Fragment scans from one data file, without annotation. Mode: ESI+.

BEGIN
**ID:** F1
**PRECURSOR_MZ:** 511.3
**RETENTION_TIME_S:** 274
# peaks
229.0 Th / 22
330.0 Th / 30
331.0 Th / 34
340.5 Th / 37
348.0 Th / 22
365.0 Th / 100
476.1 Th / 43
492.0 Th / 47
493.0 Th / 48
494.0 Th / 48
END

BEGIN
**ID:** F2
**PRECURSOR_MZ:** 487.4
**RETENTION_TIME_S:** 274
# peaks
266.1 Th / 15
284.0 Th / 100
307.0 Th / 17
339.0 Th / 3
340.1 Th / 5
397.0 Th / 3
427.0 Th / 2
468.1 Th / 5
469.1 Th / 7
470.1 Th / 5
END

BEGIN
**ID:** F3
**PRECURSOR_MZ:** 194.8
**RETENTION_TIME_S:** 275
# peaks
137.9 Th / 35
148.0 Th / 32
152.9 Th / 99
166.0 Th / 24
167.0 Th / 62
170.8 Th / 24
176.0 Th / 72
177.0 Th / 100
183.0 Th / 26
184.8 Th / 32
END

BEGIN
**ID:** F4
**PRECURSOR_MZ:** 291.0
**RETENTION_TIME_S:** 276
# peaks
161.1 Th / 11
175.1 Th / 12
190.9 Th / 7
199.9 Th / 100
219.1 Th / 23
230.8 Th / 20
272.0 Th / 38
273.0 Th / 34
274.0 Th / 12
281.0 Th / 32
END

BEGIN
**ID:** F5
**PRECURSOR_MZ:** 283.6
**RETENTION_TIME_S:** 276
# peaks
134.0 Th / 6
153.9 Th / 29
185.0 Th / 6
192.0 Th / 18
192.6 Th / 62
237.0 Th / 7
247.1 Th / 25
265.0 Th / 100
266.0 Th / 18
273.6 Th / 21
END

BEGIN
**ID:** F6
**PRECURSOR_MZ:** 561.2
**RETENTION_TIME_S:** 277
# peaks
353.9 Th / 12
380.9 Th / 11
399.1 Th / 10
443.2 Th / 12
471.2 Th / 10
500.9 Th / 19
542.1 Th / 54
543.1 Th / 71
544.1 Th / 100
545.1 Th / 27
END

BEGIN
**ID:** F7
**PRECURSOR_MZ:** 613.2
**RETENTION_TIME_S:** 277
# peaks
337.2 Th / 23
338.2 Th / 9
351.3 Th / 42
352.2 Th / 15
355.2 Th / 9
369.2 Th / 13
370.2 Th / 5
593.3 Th / 100
594.3 Th / 37
595.3 Th / 9
END

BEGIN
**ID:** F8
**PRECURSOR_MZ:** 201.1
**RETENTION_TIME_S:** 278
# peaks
129.0 Th / 19
145.0 Th / 17
155.0 Th / 23
159.0 Th / 22
169.9 Th / 43
182.0 Th / 27
183.0 Th / 100
184.0 Th / 10
190.9 Th / 99
191.6 Th / 23
END

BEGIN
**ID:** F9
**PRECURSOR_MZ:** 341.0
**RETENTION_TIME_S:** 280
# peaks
250.5 Th / 4
259.5 Th / 50
260.1 Th / 5
295.0 Th / 6
305.2 Th / 12
310.4 Th / 5
322.0 Th / 16
323.0 Th / 100
324.0 Th / 11
331.8 Th / 20
END

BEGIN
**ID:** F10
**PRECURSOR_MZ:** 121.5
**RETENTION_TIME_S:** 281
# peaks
75.1 Th / 6
78.9 Th / 14
93.0 Th / 100
94.0 Th / 4
101.0 Th / 3
103.0 Th / 16
105.0 Th / 16
109.3 Th / 5
109.9 Th / 4
112.2 Th / 6
END

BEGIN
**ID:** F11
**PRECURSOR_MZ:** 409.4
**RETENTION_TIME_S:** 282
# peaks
221.0 Th / 41
222.1 Th / 17
249.0 Th / 29
250.1 Th / 83
266.0 Th / 60
338.1 Th / 33
362.2 Th / 50
390.1 Th / 80
391.1 Th / 100
392.1 Th / 26
END

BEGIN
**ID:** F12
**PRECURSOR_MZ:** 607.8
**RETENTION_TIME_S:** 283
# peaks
365.1 Th / 22
435.3 Th / 100
436.3 Th / 47
507.1 Th / 23
517.1 Th / 23
533.6 Th / 20
560.8 Th / 91
561.3 Th / 29
589.1 Th / 59
590.2 Th / 27
END

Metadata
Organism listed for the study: Data from multiple bacteria
Instrument: LTQ FT
Study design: Bacterial extracts and colonies were analysed by direct infusion or nanoDESI tandem MS to demonstrate molecular networking for dereplication of known natural products. Eight bacterial samples with 14 known compounds were networked together.
Preparation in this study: Direct infusion of bacterial extracts or nanoDESI-MS/MS sampling from agar cultures on LTQ FT instrument.
Run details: medium: ISP2 agar; method: nanoDESI-MS/MS direct sampling
Title: Molecular networking as a dereplication strategy -Figure 4
